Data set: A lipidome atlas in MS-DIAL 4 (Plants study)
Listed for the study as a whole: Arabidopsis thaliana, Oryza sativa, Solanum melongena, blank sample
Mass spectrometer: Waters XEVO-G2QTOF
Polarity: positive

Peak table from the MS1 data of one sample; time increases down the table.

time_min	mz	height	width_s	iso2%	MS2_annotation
7.87	706.648	1.4e4	10	18
7.87	880.717	8.6e3	6	-
7.90	920.767	1.8e4	6	-	C59H102NO6+
7.90	882.747	2.8e3	13	-
7.94	766.647	8.5e5	8	17
7.94	855.519	1.5e4	9	103
7.94	807.673	1.2e4	8	-
7.94	808.684	1.2e4	8	-
7.94	844.737	9.5e3	9	14
7.94	749.622	8.7e3	8	-
7.94	772.610	6.1e3	6	-
7.97	796.714	2.8e3	6	-
8.03	870.752	2.1e5	7	19	C55H100NO6+
8.03	682.648	1.3e4	7	-
8.03	911.780	1.3e4	9	43
8.03	875.703	7.1e3	5	-
8.09	896.767	2.0e5	6	19	TG 54:6, C57H98O6 [M+NH4]+
8.09	937.795	1.3e4	6	33	C59H105N2O6+
8.09	901.724	8.5e3	5	-
8.13	858.750	3.3e3	10	-
8.15	1016.841	1.9e4	7	25
8.15	820.732	3.2e3	7	-
8.15	734.665	3.1e3	7	-
8.20	922.785	1.2e5	7	22	TG 56:7, C59H100O6 [M+NH4]+
8.20	927.742	6.8e3	7	-
8.22	963.812	8.3e3	5	-
8.24	682.649	1.1e4	8	-
8.24	694.706	6.4e3	7	-
8.24	772.695	5.3e3	7	20
8.24	708.662	3.6e3	8	-
8.26	695.697	3.4e3	11	-
8.29	846.753	3.8e4	6	19	TG 50:3, C53H96O6 [M+NH4]+
8.29	684.650	2.0e4	7	11
8.29	948.799	5.5e3	6	-
8.31	872.769	2.3e5	7	20
8.31	913.796	1.5e4	7	-
8.31	914.806	1.4e4	7	-
8.31	877.724	9.8e3	7	19
8.31	887.777	2.9e3	14	-
8.31	988.854	2.9e3	7	-
8.37	898.785	2.0e5	7	21	C57H104NO6+
8.37	939.814	1.4e4	8	-
8.37	940.822	1.3e4	7	-
8.37	812.726	1.3e4	5	20
8.37	903.741	9.0e3	7	15
8.37	704.630	4.1e3	7	-
8.37	1014.870	3.0e3	7	-
8.47	710.679	8.9e3	6	-
8.50	924.800	3.0e5	6	21	TG 56:6, C59H102O6 [M+NH4]+
8.50	965.827	1.7e4	7	-	C61H109N2O6+
8.50	966.836	1.7e4	6	15
8.50	929.754	1.2e4	6	-
8.50	945.731	3.1e3	7	-
8.50	938.813	3.1e3	5	-
8.50	1040.883	3.0e3	6	-
8.52	994.854	5.9e3	7	28
8.55	676.602	4.2e3	6	17
8.55	886.785	3.6e3	5	-
8.55	545.507	2.8e3	8	-
8.56	774.711	4.2e3	5	-
8.58	848.769	7.5e4	7	19	TG 50:2, C53H98O6 [M+NH4]+
8.58	890.806	6.9e3	8	-
8.58	889.796	6.0e3	7	-
8.58	853.727	5.6e3	4	-
8.63	874.784	1.4e5	9	20
8.63	950.817	2.2e4	8	24	TG 58:7, C61H104O6 [M+NH4]+
8.63	915.811	9.4e3	9	-
8.63	879.742	5.6e3	11	-
8.66	877.781	3.8e3	10	-
8.70	686.643	1.9e4	7	-	C45H84NO3+
8.70	727.671	3.6e3	7	-
8.74	750.710	1.9e4	8	16
8.74	632.633	9.2e3	8	-
8.74	905.754	6.9e3	7	20
8.74	658.650	3.2e3	8	-
8.74	1000.846	3.1e3	13	-
8.77	900.798	2.2e5	11	21	C57H106NO6+
8.77	941.827	1.2e4	11	-
8.77	1014.824	9.7e3	12	-
8.80	926.814	6.4e5	8	21	TG 56:5, C59H104O6 [M+NH4]+
8.80	712.681	7.3e4	8	14
8.80	967.840	3.0e4	11	27	C61H111N2O6+
8.80	690.616	7.6e3	9	13
8.80	753.706	5.8e3	12	-
8.80	931.768	5.4e3	11	17
8.80	579.572	3.2e3	6	-
8.80	1042.897	2.8e3	9	-
8.84	840.756	2.9e4	8	19
8.84	409.381	3.8e3	11	-
8.84	871.569	3.7e3	11	-
8.87	888.800	5.7e3	10	16
8.87	705.635	4.0e3	10	-
8.93	952.836	8.0e4	7	26	C61H110NO6+
8.93	850.788	1.7e4	7	17
8.93	993.864	6.0e3	6	-
8.93	957.796	3.5e3	9	-
8.95	678.620	7.5e3	9	16
8.95	1022.891	4.9e3	6	26
8.95	958.813	2.8e3	16	-
8.99	881.760	3.9e3	8	20
